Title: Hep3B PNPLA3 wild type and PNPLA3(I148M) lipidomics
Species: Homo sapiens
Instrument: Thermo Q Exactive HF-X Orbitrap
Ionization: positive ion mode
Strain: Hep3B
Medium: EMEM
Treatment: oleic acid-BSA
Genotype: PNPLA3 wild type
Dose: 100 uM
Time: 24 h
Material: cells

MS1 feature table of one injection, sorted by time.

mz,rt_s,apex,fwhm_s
785.0847,761,2.5e6,9
1569.1613,761,1.3e6,6
761.6511,762,4.3e6,5
781.1780,762,3.8e6,11
908.6223,762,3.0e6,7
1558.1690,762,2.5e6,8
793.0954,763,6.8e6,11
794.1103,763,3.3e6,10
910.6448,763,2.3e6,10
840.5736,764,6.1e6,8
786.1761,764,2.9e6,5
780.1844,765,7.5e6,11
758.6256,765,5.1e6,11
631.5658,765,2.4e6,6
1481.1254,765,2.2e6,7
787.0068,765,3.4e6,16
1570.6743,765,2.1e6,10
1652.1776,765,2.0e6,4
1570.1748,766,2.4e6,21
815.5634,767,1.8e6,7
734.5295,767,1.3e6,6
1436.0680,768,4.5e6,6
865.5790,768,3.6e6,7
786.7582,768,2.8e6,11
740.5196,768,2.5e6,10
838.6226,769,4.3e6,29
786.4651,769,3.5e6,12
1596.1921,769,2.7e6,14
793.0833,770,5.5e6,14
794.1023,770,2.4e6,12
757.5585,770,1.3e6,5
1000.9002,771,2.1e6,4
308.2945,771,8.8e5,5
762.5494,772,1.4e6,8
786.4179,772,1.0e6,10
302.7886,772,1.2e6,16
214.4269,773,4.4e6,35
1861.3766,773,1.9e6,4
1860.8736,773,1.8e6,3
787.0198,773,1.7e6,10
764.5427,774,4.1e6,11
739.6443,774,2.1e6,5
1511.0866,774,1.9e6,6
751.5426,774,1.7e6,14
738.6533,775,4.2e6,4
750.5245,775,4.0e6,6
1881.8953,775,1.5e6,4
867.5932,775,1.5e6,5
1541.1237,776,1.6e6,10
1527.1172,776,7.8e5,9
1552.1289,777,1.2e6,8
1000.9012,778,2.8e6,3
654.5529,778,1.5e6,15
811.6489,778,8.9e5,16
1562.1149,778,6.2e6,11
1561.1103,778,1.9e6,10
1534.0895,778,1.4e6,10
1916.8977,778,1.3e6,11
1580.1608,779,3.1e6,16
1908.3744,779,1.5e6,5
1908.8706,779,1.1e6,4
1005.8554,780,1.9e6,8
1919.8776,780,1.6e6,3
1503.1173,780,1.5e6,6
908.6215,780,1.3e6,7
1559.1017,781,7.6e6,9
762.3652,781,4.7e6,10
774.8153,781,4.5e6,9
579.5349,781,4.2e6,8
806.5054,781,2.3e6,7
775.8334,781,2.2e6,8
763.3554,781,2.2e6,8
1929.3981,781,1.7e6,5
822.5895,781,9.9e5,9
1578.1479,782,3.1e6,8
769.4501,782,1.4e6,5
1930.8914,782,1.3e6,4
341.3047,782,7.6e5,8
963.9052,783,4.6e6,10
768.4242,783,1.8e6,4
1502.1143,783,1.6e6,10
1932.3798,783,1.6e6,7
783.6369,783,7.8e5,10
820.5831,784,6.0e6,8
1560.1060,784,3.6e6,9
1486.0831,784,2.1e6,11
863.6343,784,1.9e6,26
658.5401,785,4.0e6,12
760.6475,785,2.2e6,18
787.6717,785,1.4e6,18
1545.1104,785,1.3e6,9
765.5459,785,1.2e6,7
1588.1314,785,1.1e6,7
534.5240,785,9.5e5,6
552.5345,785,9.3e5,9
540.5344,786,1.4e6,6
786.7102,786,1.3e6,3
1577.1416,786,1.1e6,17
755.4803,786,7.2e5,18
653.5492,787,2.8e6,9
1584.1144,787,1.2e6,5
703.5738,787,1.2e6,39
1550.1248,787,1.0e6,11
1597.1986,787,9.4e5,5
767.7707,787,7.3e5,16
777.5636,788,3.6e6,7
866.5894,788,3.0e6,12
339.2891,788,2.7e6,10
832.5823,788,2.5e6,24
828.5741,788,1.4e6,10
537.5350,788,1.4e6,84
752.6037,788,6.4e5,11
385.2733,788,5.7e5,6
812.5429,789,2.3e6,33
659.5427,789,1.8e6,11
786.4901,789,1.2e6,5
668.5322,789,7.2e5,8
1599.2104,789,5.4e5,8
799.5445,790,2.0e6,10
705.4844,790,1.3e6,9
787.5351,790,1.3e6,18
1475.1056,790,9.6e5,9
1450.0916,790,9.3e5,8
858.5976,790,7.3e5,11
838.5572,790,6.7e5,28
786.2023,790,6.5e5,11
734.5291,790,6.0e5,5
816.5760,791,6.6e6,18
689.5112,791,2.1e6,7
833.5864,791,1.5e6,16
1576.1360,791,1.1e6,10
782.6060,791,5.8e5,8
1543.1457,791,5.5e5,7
706.5380,792,2.5e6,46
798.5415,792,2.3e6,24
550.6285,792,1.8e6,15
667.5287,792,1.4e6,8
826.5590,792,9.0e5,15
1576.1493,792,7.0e5,7
786.7583,792,5.9e5,14
824.5564,793,2.8e6,23
659.5131,793,7.1e5,12
814.5575,794,1.1e6,17
1552.1299,794,8.3e5,15
754.5485,794,8.1e5,5
870.5522,794,6.2e5,15
591.5339,794,5.5e5,10
313.2737,795,1.2e6,10
786.7100,795,1.2e6,16
1506.1374,795,9.9e5,11
551.6317,795,9.2e5,11
1534.1011,795,9.1e5,8
828.5066,795,7.0e5,9
1357.8316,795,7.0e5,6
1352.8785,795,6.1e5,3
783.5708,796,7.8e6,28
766.5355,796,5.0e6,9
1488.0994,796,2.5e6,5
835.6020,796,2.0e6,28
566.5503,796,1.7e6,7
825.5592,796,1.6e6,20
282.2789,796,1.6e6,8
1335.8501,796,1.4e6,4
810.6528,796,9.6e5,17
752.5595,796,9.3e5,10
1518.1445,796,6.9e5,9
965.9127,796,6.4e5,29
551.5035,796,6.2e5,6
769.5956,796,5.8e5,9
1516.1234,796,5.5e5,6
753.5495,797,1.8e6,6
794.6049,797,1.3e6,13
214.4257,797,1.2e6,18
1148.7654,797,8.4e5,8
645.4971,797,5.9e5,9
1526.1152,797,5.8e5,9
1482.9030,798,1.2e6,8
809.0834,798,5.9e5,10
809.6497,799,2.5e6,17
842.5887,799,7.3e5,10
787.0075,799,6.4e5,11
840.5747,799,1.5e6,12
795.6082,799,7.8e5,8
779.5636,800,2.0e6,10
830.6380,800,1.7e6,20
660.5559,800,1.1e6,10
876.5693,800,8.2e5,12
805.6242,800,7.0e5,20
850.5604,800,6.6e5,21
944.5571,800,6.6e5,18
631.5655,801,7.5e6,6
891.5949,801,2.6e6,6
825.6185,801,6.7e5,26
796.0748,801,5.5e5,12
730.5367,801,5.4e5,45
908.6215,802,7.0e6,6
818.6061,802,2.9e6,17
913.5781,802,1.1e6,7
1027.9129,802,1.1e6,20
759.6363,802,1.1e6,18
820.6187,802,9.6e5,16
799.6001,802,7.7e5,30
804.6215,803,1.3e6,24
805.5777,803,7.7e5,24
1279.8245,804,2.5e6,6
771.6354,804,1.3e6,16
756.5529,805,6.6e6,11
819.6081,805,1.9e6,17
795.6087,805,5.4e5,13
834.5977,806,3.9e6,47
1106.7553,806,2.2e6,7
745.6564,806,1.9e6,16
1028.9182,806,9.9e5,16
829.6783,806,8.2e5,13
730.6606,806,6.5e5,16
1323.0423,806,5.4e5,5
1349.0591,807,1.3e6,9
1006.8602,807,1.1e6,28
767.6019,807,5.4e5,14
563.4643,808,4.7e6,7
570.4572,808,2.1e6,411
1103.9399,808,1.6e6,5
579.4382,808,1.4e6,6
806.5683,808,2.4e6,9
558.5093,808,1.9e6,6
1309.8354,808,8.4e5,7
1375.0735,808,8.3e5,13
1129.9556,809,5.0e6,5
523.4718,809,1.0e6,7
745.6217,810,6.4e6,17
285.2422,810,4.8e6,6
986.7134,810,5.9e5,7
605.4539,811,6.7e6,8
549.4874,811,5.4e6,7
848.6198,811,6.2e5,18
1151.0155,812,9.3e5,6
1171.9443,812,7.8e5,6
1080.7397,813,3.3e6,7
1097.7662,813,7.1e5,7
688.5506,814,1.4e6,6
1205.9865,814,1.1e6,8
707.5406,814,9.8e5,37
1102.7225,814,6.3e5,6
639.4954,815,7.5e6,9
634.5400,815,7.5e6,9
820.5833,815,5.1e6,7
719.5770,815,4.6e6,19
655.4691,815,2.2e6,7
482.4048,815,1.6e6,71
863.6341,815,1.5e6,16
313.3209,815,8.9e5,54
850.6310,815,6.6e5,29
676.5265,815,5.4e5,11
618.5169,815,5.3e5,7
1232.0017,816,2.5e6,6
287.2367,816,6.7e5,7
934.6370,816,5.9e5,7
1389.0898,816,5.7e5,18
818.5681,816,5.3e5,12
643.5290,817,5.0e6,7
625.5192,817,7.5e5,7
1401.0876,817,6.0e5,19
524.5397,818,1.9e6,6
361.2733,818,1.2e6,8
780.5522,818,1.1e6,31
774.5336,818,6.6e5,7
1308.0337,818,5.9e5,5
802.6221,818,5.9e6,19
1258.0186,818,3.1e6,7
754.5357,818,1.8e6,10
680.4798,818,1.4e6,57
700.6062,818,7.9e5,27
1518.1469,818,7.4e5,11
774.6669,818,7.3e5,15
653.5489,818,7.1e5,7
617.5504,818,6.8e5,8
655.5647,818,5.9e5,6
702.5423,819,4.3e6,11
840.6376,819,3.7e6,17
797.6533,819,2.9e6,20
815.6252,819,1.8e6,48
1530.1453,819,9.3e5,8
1483.9339,819,7.3e5,8
629.5501,820,6.3e6,7
792.5504,820,4.7e6,9
1132.7713,820,4.3e6,7
1540.1307,820,1.6e6,6
1544.1636,820,1.1e6,7
1149.7975,820,1.0e6,7
214.4250,820,8.5e5,22
1556.1622,820,7.9e5,9
1502.1151,820,6.9e5,6
1198.9632,820,5.7e5,11
591.5340,821,1.9e6,10
1363.0737,821,7.5e5,11
1154.7524,821,7.2e5,7
822.6354,821,5.3e5,9
770.6027,822,2.6e6,11
860.6136,822,9.3e5,24
841.6415,822,8.0e5,15
313.2733,823,3.8e6,18
1155.9704,823,2.8e6,5
728.5588,823,2.7e6,9
803.6250,823,1.2e6,16
387.2890,823,1.2e6,8
452.3942,823,7.2e5,63
1181.9863,824,6.9e6,13
669.5450,824,3.1e6,7
707.5003,824,2.8e6,6
664.4571,824,1.4e6,80
1197.9608,824,1.0e6,5
1177.0307,824,9.0e5,11
571.4607,824,7.3e5,317
384.3255,824,5.9e5,52
593.5136,825,1.1e6,15
677.4669,825,8.3e5,8
527.4345,825,6.6e5,38
1284.0347,826,9.5e5,7
1203.0456,827,2.2e6,5
1223.9772,827,1.3e6,6
804.5740,827,9.1e5,17
594.5173,827,7.1e5,9
717.5472,827,5.7e5,7
1263.8301,827,2.4e6,5
712.5873,827,9.6e5,5
868.6066,827,8.9e5,20
774.5352,827,8.6e5,5
723.5104,827,6.3e5,54
822.5980,828,4.6e6,11
771.6368,828,1.5e6,16
795.6087,830,2.6e6,17
992.7008,830,7.3e5,6
970.7184,831,2.6e6,7
707.6051,831,1.7e6,31
890.6374,831,1.6e6,7
810.6824,831,6.2e5,7
918.6875,831,5.5e5,9
842.5908,832,1.1e6,14
703.6547,832,7.2e5,54
713.6552,832,7.2e5,65
886.6285,832,5.8e5,11
772.6413,832,5.8e5,13
1106.7558,833,2.5e6,8
794.6053,834,5.5e6,18
1181.0393,834,2.3e6,6
438.3786,834,8.0e5,39
1154.0769,834,5.9e5,5
1123.7818,834,5.4e5,7
820.6217,835,3.2e6,27
778.5751,835,2.7e6,8
610.5858,835,2.2e6,7
604.5063,835,1.2e6,6
530.5293,835,8.6e5,6
264.2684,835,7.5e5,6
1207.0548,836,1.8e6,6
313.2734,836,1.4e6,8
1234.0181,837,2.4e6,7
824.6141,837,1.8e6,21
337.2734,837,4.6e6,6
665.5979,837,1.9e6,69
658.5953,837,7.1e5,67
339.2892,838,4.6e6,6
1260.0337,838,4.1e6,6
601.5187,838,3.9e6,6
682.6532,838,3.1e6,75
619.5294,838,1.9e6,6
338.3413,838,5.9e5,64
717.6131,838,5.8e5,62
1052.6910,838,5.7e5,9
665.6549,839,2.1e6,72
663.5661,839,7.8e5,7
1237.8146,841,1.9e6,7
826.6304,841,1.3e6,29
1011.9055,841,1.2e6,16
274.2738,842,2.3e6,58
724.6047,842,1.7e6,29
708.6087,842,8.0e5,36
271.1514,842,7.9e5,27
823.6020,843,1.6e6,8
1027.9123,843,1.4e6,27
745.6554,844,3.9e6,27
729.6607,844,2.2e6,19
352.2454,844,7.2e5,30
730.6807,844,5.4e5,12
723.6014,845,3.7e6,30
944.7025,845,1.1e6,7
290.2687,845,6.4e5,33
739.5724,845,5.5e5,28
748.6131,846,2.2e6,24
1006.8600,846,9.0e5,33
704.6304,846,7.9e5,34
725.6872,846,7.0e5,20
772.6200,847,2.3e6,31
818.5657,847,1.8e6,7
655.5655,847,1.2e6,7
641.5973,847,1.1e6,8
716.5523,847,8.2e5,70
658.6240,847,8.1e5,18
742.5721,847,5.5e5,24
600.5710,847,5.3e5,6
